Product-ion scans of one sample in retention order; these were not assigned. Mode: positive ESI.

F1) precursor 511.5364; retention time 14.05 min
466.335[100]
255.172[73]
493.320[49]
494.385[44]
464.344[44]
461.259[37]
283.108[32]
256.198[27]
327.181[26]
467.198[25]
477.272[24]
349.228[24]
488.477[21]
495.228[20]
463.256[20]
492.218[16]
272.001[16]
361.141[16]
462.191[15]
259.018[15]
509.374[15]
420.261[14]
465.261[14]
423.234[14]
488.102[14]
482.279[13]
486.709[12]
419.119[12]
297.213[12]
313.116[12]
411.377[11]
491.866[11]
484.211[11]
507.400[11]
449.271[11]
475.314[10]

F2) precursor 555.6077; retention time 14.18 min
273.051[100]
508.331[16]
274.148[13]
536.250[13]
537.315[8]
509.200[8]
298.290[7]
539.304[6]
311.245[6]
283.175[6]
511.289[5]
553.583[5]
284.274[5]
507.284[4]
371.149[4]
490.120[4]
221.123[4]
535.281[4]

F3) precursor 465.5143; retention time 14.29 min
209.048[100]
210.015[12]
167.084[11]

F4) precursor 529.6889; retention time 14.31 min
273.068[100]
274.060[27]
249.030[26]
511.290[15]
493.295[14]
512.374[12]
510.336[12]
349.136[10]
520.711[10]
483.290[9]
487.361[9]
484.261[8]
499.301[8]
471.200[8]
513.211[7]
520.124[7]
371.172[7]
372.431[7]
472.387[6]
485.193[6]
509.839[6]
317.094[6]
415.185[6]
421.134[6]
527.322[5]
414.253[5]
439.073[5]
383.243[5]
321.325[5]
432.300[5]
333.151[5]
513.467[5]
511.482[5]
447.455[4]
514.349[4]
438.345[4]

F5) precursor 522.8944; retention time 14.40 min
270.300[100]
299.296[19]
297.367[11]
255.074[10]
429.428[8]
268.300[8]
475.389[8]
503.397[6]
477.210[6]
300.247[5]
505.430[4]
365.963[4]
208.085[4]
351.113[4]
215.210[4]

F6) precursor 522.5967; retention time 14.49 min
298.372[100]
270.306[80]
474.278[44]
320.268[32]
299.360[21]
319.232[20]
475.291[20]
271.283[16]
517.324[15]
520.481[11]
505.376[9]
503.389[9]
478.426[9]
255.144[8]
429.264[7]
502.514[7]
423.211[6]
382.199[6]
476.308[6]
419.281[5]
297.353[5]
466.260[5]
518.340[5]
492.324[5]
365.117[5]
480.133[5]
411.142[4]
217.084[4]
273.210[4]
208.978[4]
321.282[4]

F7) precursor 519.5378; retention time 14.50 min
473.305[100]
319.206[94]
320.234[40]
501.319[30]
474.289[30]
407.991[19]
411.238[13]
446.302[12]
429.313[10]
368.675[9]
303.134[8]
348.148[8]
331.178[8]
492.330[8]
475.423[8]
295.116[7]
239.180[7]
457.209[6]
404.428[6]
321.240[6]
388.091[5]
422.194[5]
434.196[5]
167.803[5]
432.867[5]
217.209[5]
209.006[5]
490.522[4]
272.929[4]
237.115[4]
226.928[4]
445.210[4]
210.106[4]

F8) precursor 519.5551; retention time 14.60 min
473.352[100]
492.403[46]
319.206[45]
320.195[25]
264.251[23]
490.450[21]
474.386[20]
417.332[16]
502.325[15]
503.221[15]
427.257[13]
487.981[12]
475.215[11]
459.270[11]
365.106[10]
446.344[10]
406.264[10]
472.157[9]
495.556[9]
193.110[8]
239.023[8]
363.263[7]
165.065[7]
411.209[7]
396.256[7]
501.443[7]
408.240[7]
491.297[7]
311.241[6]
371.272[6]
195.129[6]
502.463[6]
407.366[6]
475.418[6]
347.366[5]
451.336[5]

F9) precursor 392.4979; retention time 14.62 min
364.210[100]
365.190[27]
336.187[16]
148.992[9]
337.173[5]

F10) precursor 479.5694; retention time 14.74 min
432.365[100]
433.298[25]
197.067[23]
356.209[6]
461.358[6]
404.416[6]
349.056[6]
463.419[6]
445.188[5]
462.472[4]
435.313[4]
331.085[4]

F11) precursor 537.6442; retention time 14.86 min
255.124[100]
256.101[21]
213.103[13]
197.105[13]
491.490[8]
491.134[4]

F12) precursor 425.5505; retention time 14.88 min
407.295[100]
387.241[22]
359.178[21]
416.147[20]
406.962[19]
322.178[19]
408.280[19]
356.094[16]
379.245[16]
396.397[15]
206.928[15]
265.194[14]
281.084[14]
283.126[14]
239.027[13]
229.067[13]
315.152[13]
376.366[12]
305.053[12]
156.116[11]
322.991[10]
240.120[9]
359.929[9]
164.178[9]
328.334[9]
284.303[8]
389.053[8]
410.084[7]
356.288[7]
408.812[7]
313.272[7]
314.335[7]
281.990[7]
406.386[7]
301.117[7]
247.178[7]

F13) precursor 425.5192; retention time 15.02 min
407.247[100]
406.374[24]
380.269[22]
187.015[18]
406.846[15]
347.025[13]
334.053[11]
365.214[11]
408.272[10]
291.184[10]
197.001[9]
366.316[8]
350.303[8]
302.678[8]
312.022[8]
390.432[8]
252.928[7]
326.213[7]
284.772[7]
373.241[7]
381.284[7]
198.900[7]
337.153[7]
409.377[7]
357.233[7]
404.149[6]
286.272[6]
379.377[6]
216.209[6]
228.086[6]
245.206[6]
210.053[6]
356.928[6]
405.727[5]
155.053[5]
315.053[5]

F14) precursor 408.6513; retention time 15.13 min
350.264[100]
366.282[99]
380.270[39]
364.283[38]
268.136[37]
226.126[34]
390.312[28]
351.249[26]
367.307[23]
240.153[14]
294.101[12]
322.260[11]
391.226[11]
336.260[8]
308.204[8]
267.142[7]
255.167[7]
381.233[7]
227.118[7]
188.118[7]
368.300[6]
310.174[6]
284.098[6]
269.153[6]
352.307[6]
254.135[5]
365.265[5]
242.126[5]
282.215[4]
213.102[4]
338.294[4]

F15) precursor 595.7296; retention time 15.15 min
313.142[100]
255.125[26]
271.134[16]
314.157[16]

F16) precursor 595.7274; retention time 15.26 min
313.192[100]
255.131[26]
271.115[23]
314.167[17]

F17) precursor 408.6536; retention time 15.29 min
366.322[100]
350.230[97]
364.268[77]
390.323[75]
188.070[61]
380.328[57]
391.280[55]
268.146[52]
365.245[38]
226.101[37]
223.082[35]
367.344[30]
283.224[28]
195.048[25]
296.145[24]
284.190[22]
363.235[21]
240.124[20]
282.111[20]
267.169[18]
254.173[18]
294.121[18]
338.159[18]
381.170[18]
213.043[16]
146.065[16]
351.314[15]
298.229[15]
172.096[15]
264.141[15]
308.232[14]
186.035[14]
170.157[14]
352.294[14]
266.058[14]
359.289[14]

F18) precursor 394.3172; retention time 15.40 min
268.154[100]
269.197[40]
134.107[28]
267.155[22]
323.207[15]
335.218[11]
309.190[10]
211.085[10]
199.096[9]
322.326[8]
251.122[8]
171.103[7]
375.199[6]
227.076[5]
265.175[5]
270.156[4]
213.056[4]

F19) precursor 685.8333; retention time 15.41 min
515.376[100]
291.054[82]
196.066[81]
640.211[46]
448.866[44]
541.242[38]
405.186[36]
574.209[36]
555.147[36]
444.710[35]
531.397[35]
643.303[35]
600.198[33]
580.709[30]
493.272[26]
541.681[25]
598.272[24]
641.553[21]
681.365[20]
366.209[20]
429.076[17]
528.524[17]
282.052[16]
599.365[16]
405.990[15]
215.271[11]
258.083[10]
256.957[10]
447.240[10]
644.241[8]
427.270[8]
372.241[8]
431.021[7]
432.865[6]
624.271[6]
331.083[5]

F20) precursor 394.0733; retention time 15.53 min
268.136[100]
269.144[50]
267.120[17]
335.226[14]
134.129[9]
199.083[9]
211.105[8]
251.156[8]
241.155[6]
323.292[6]
227.122[5]
336.201[5]
375.263[5]
270.105[4]
297.152[4]

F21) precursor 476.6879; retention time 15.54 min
448.344[100]
449.328[34]
420.317[19]
421.321[7]
430.343[6]
450.375[5]

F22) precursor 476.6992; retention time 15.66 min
448.342[100]
449.379[33]
420.301[26]
430.321[6]
421.423[5]
450.290[4]
402.250[4]

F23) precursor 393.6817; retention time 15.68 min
268.137[100]
269.162[45]
267.121[22]
213.126[14]
134.114[13]
199.088[13]
251.182[12]
337.206[12]
335.259[12]
375.253[9]
253.172[8]
265.185[7]
311.164[7]
309.234[7]
322.281[6]
173.044[6]
211.104[6]
377.147[6]
364.220[6]
283.152[6]
187.055[5]
323.207[5]
252.196[5]
167.104[5]
270.185[4]
298.177[4]

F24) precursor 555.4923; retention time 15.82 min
371.139[100]
537.138[48]
528.238[37]
493.219[37]
529.392[37]
467.121[36]
313.044[35]
519.415[32]
538.310[32]
311.184[30]
511.238[28]
388.272[24]
467.274[24]
326.991[22]
357.272[22]
501.397[22]
317.213[22]
283.241[20]
355.303[20]
537.296[20]
329.209[20]
528.470[19]
352.960[19]
381.178[18]
457.209[18]
327.194[17]
185.085[17]
437.898[17]
536.388[17]
215.116[17]
465.020[17]
274.178[16]
420.178[16]
177.038[15]
269.998[15]
214.116[15]

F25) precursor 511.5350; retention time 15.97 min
283.130[100]
493.279[60]
327.136[55]
465.250[51]
494.260[43]
467.144[32]
361.095[24]
151.043[23]
207.069[23]
331.749[22]
326.931[20]
464.442[18]
495.312[18]
298.240[17]
242.866[17]
492.225[17]
325.180[16]
495.072[16]
175.031[16]
200.085[15]
229.172[14]
425.120[13]
492.837[13]
395.116[13]
444.147[13]
406.148[12]
245.991[12]
352.100[12]
476.064[12]
272.103[11]
215.116[11]
207.968[11]
451.084[10]
208.179[10]
313.960[10]
256.210[10]

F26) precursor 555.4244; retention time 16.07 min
519.384[100]
520.380[28]
461.356[21]
521.384[4]
462.308[4]

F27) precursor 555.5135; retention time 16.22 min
519.408[100]
520.419[22]
461.361[16]
257.165[4]
528.392[4]

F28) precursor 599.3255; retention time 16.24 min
313.193[100]
271.063[19]
255.086[19]
597.521[18]
314.161[16]
511.162[11]
597.309[10]
319.200[7]
558.272[5]
317.136[5]
580.305[4]

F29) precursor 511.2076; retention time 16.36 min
283.108[100]
327.177[69]
495.295[37]
467.288[31]
491.463[19]
437.205[16]
493.032[15]
448.210[15]
436.055[14]
465.170[13]
415.178[13]
465.458[13]
461.522[12]
256.300[12]
397.371[12]
493.291[12]
484.241[12]
198.932[11]
423.231[11]
344.087[11]
383.074[10]
227.077[10]
311.289[9]
171.114[9]
451.062[9]
303.147[9]
279.091[9]
464.277[9]
335.022[8]
369.803[8]
282.705[8]
361.076[8]
466.119[8]
476.116[8]
262.147[8]
305.053[7]

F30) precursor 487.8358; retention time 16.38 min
305.153[100]
275.148[43]
425.331[36]
315.243[35]
468.337[28]
257.130[27]
467.960[26]
165.099[25]
477.741[24]
260.991[21]
137.094[20]
426.272[20]
315.043[15]
470.283[15]
169.046[15]
442.295[14]
395.428[14]
469.234[14]
281.116[13]
441.370[13]
336.057[13]
286.084[13]
459.303[13]
319.158[13]
217.232[13]
149.176[13]
470.559[13]
238.992[12]
215.147[12]
347.174[12]
429.210[11]
233.053[11]
245.073[11]
229.147[10]
155.046[10]
460.397[10]

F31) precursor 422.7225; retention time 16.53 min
336.237[100]
134.076[53]
337.251[49]
296.201[19]
195.100[16]
148.132[15]
338.274[14]
322.208[12]
350.238[10]
377.249[7]
135.046[7]
297.163[7]
351.261[6]
374.960[4]
190.190[4]
224.122[4]
162.128[4]

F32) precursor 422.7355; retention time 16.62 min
336.218[100]
134.108[46]
337.232[42]
148.104[13]
296.218[12]
322.196[8]
351.280[8]
338.266[8]
135.106[7]
350.258[7]
195.128[5]

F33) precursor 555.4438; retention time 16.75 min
371.148[100]
528.264[66]
327.119[60]
537.115[55]
296.179[44]
449.205[43]
511.381[40]
313.116[38]
283.177[36]
508.929[28]
399.116[26]
270.084[26]
512.255[25]
493.356[24]
439.147[23]
347.053[23]
389.241[21]
539.091[19]
484.460[19]
348.959[19]
221.115[18]
461.318[18]
391.085[18]
413.459[18]
489.081[17]
423.177[16]
491.493[16]
251.116[16]
529.347[16]
414.116[15]
406.180[15]
511.163[15]
509.123[15]
213.053[15]
539.329[14]
539.608[14]

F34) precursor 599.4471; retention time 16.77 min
555.293[100]
371.155[78]
493.178[43]
533.325[37]
553.273[33]
556.246[32]
415.230[32]
511.236[31]
563.312[28]
580.455[26]
580.899[22]
582.364[21]
208.022[21]
288.179[20]
370.335[19]
372.209[19]
436.240[19]
258.139[17]
511.898[17]
589.828[17]
343.209[16]
358.085[16]
527.147[15]
263.162[14]
259.013[14]
500.272[14]
568.178[13]
391.367[13]
254.084[13]
401.208[13]
255.241[13]
471.209[13]
511.468[12]
210.115[12]
319.178[12]
564.178[11]

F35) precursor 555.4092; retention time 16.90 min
371.220[100]
511.127[71]
327.132[67]
405.136[53]
386.116[46]
493.189[45]
507.804[37]
271.256[32]
326.866[30]
478.303[28]
370.987[28]
537.314[27]
283.266[25]
388.772[25]
537.520[24]
328.086[24]
537.121[22]
487.160[22]
298.280[22]
449.101[20]
537.840[19]
536.267[18]
472.147[17]
519.272[17]
497.431[16]
183.008[16]
496.215[16]
212.990[15]
189.239[15]
512.176[14]
506.991[14]
227.180[14]
545.742[14]
387.116[14]
513.178[13]
418.334[12]

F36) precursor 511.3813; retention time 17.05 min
283.139[100]
327.070[92]
467.180[58]
177.105[30]
495.306[30]
423.233[29]
256.119[28]
327.251[26]
477.338[26]
220.279[25]
301.112[23]
221.126[22]
468.309[21]
464.793[21]
271.867[20]
379.229[19]
255.051[15]
477.064[15]
424.178[15]
479.410[14]
455.290[14]
229.169[14]
452.305[13]
464.930[13]
492.328[12]
165.084[12]
309.227[12]
311.252[12]
427.334[11]
442.811[11]
239.209[11]
463.366[11]
375.366[11]
282.116[11]
449.227[11]
228.107[11]

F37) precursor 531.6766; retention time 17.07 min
349.122[100]
337.161[69]
515.254[54]
514.545[34]
339.084[32]
474.169[31]
362.741[29]
293.085[28]
485.253[28]
195.077[26]
291.005[26]
512.170[24]
497.397[23]
345.148[23]
513.243[23]
365.167[21]
488.054[21]
467.303[19]
251.053[18]
233.137[17]
335.196[17]
281.116[16]
316.959[16]
325.303[16]
339.373[16]
297.084[15]
472.366[14]
239.044[14]
404.399[14]
475.402[13]
471.337[12]
299.115[12]
473.241[12]
385.084[12]
350.107[11]
403.212[11]

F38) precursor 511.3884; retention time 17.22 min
327.154[100]
283.124[66]
495.287[42]
228.163[30]
467.192[29]
494.397[27]
447.202[24]
493.277[23]
449.245[20]
457.243[18]
253.240[17]
480.148[17]
355.166[17]
177.050[16]
256.271[15]
328.104[15]
476.124[15]
325.210[12]
444.834[12]
427.843[12]
483.297[12]
266.147[11]
361.084[11]
454.328[11]
311.284[10]
291.209[10]
465.228[9]
466.682[9]
367.313[9]
357.116[8]
466.305[8]
431.334[8]
377.334[8]
451.171[8]
339.084[8]
478.429[8]

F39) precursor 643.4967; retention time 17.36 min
634.448[100]
625.316[87]
600.125[63]
625.529[62]
599.187[54]
423.116[47]
473.771[47]
331.084[46]
570.366[43]
449.124[42]
465.147[41]
467.229[37]
575.305[37]
353.120[34]
345.116[34]
471.272[34]
256.990[32]
511.243[28]
475.868[28]
574.366[28]
635.522[27]
480.992[26]
337.678[24]
389.209[24]
573.649[24]
545.366[23]
620.877[23]
192.022[22]
446.053[21]
294.117[21]
372.772[21]
577.084[20]
475.272[19]
417.366[19]
622.990[19]
469.209[18]

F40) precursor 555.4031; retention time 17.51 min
327.167[100]
511.284[55]
521.368[46]
371.112[29]
537.390[23]
538.494[19]
423.244[19]
317.281[19]
513.173[17]
341.085[17]
524.241[17]
536.532[15]
486.069[15]
521.697[15]
337.148[15]
508.989[15]
553.458[14]
328.120[14]
463.456[13]
512.254[13]
302.273[13]
495.760[12]
275.178[11]
297.282[11]
381.022[11]
507.991[11]
481.303[10]
508.470[10]
326.180[10]
345.148[10]
341.243[10]
266.243[10]
372.209[10]
349.348[9]
532.091[9]
420.741[9]

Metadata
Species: Fungi
Acquired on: amaZon X
Preparation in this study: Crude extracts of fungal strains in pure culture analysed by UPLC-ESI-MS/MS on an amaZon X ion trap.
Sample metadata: setting: root endosphere isolate; material: crude extract of pure fungal culture; method: UPLC-ESI-MS/MS, amaZon X
Data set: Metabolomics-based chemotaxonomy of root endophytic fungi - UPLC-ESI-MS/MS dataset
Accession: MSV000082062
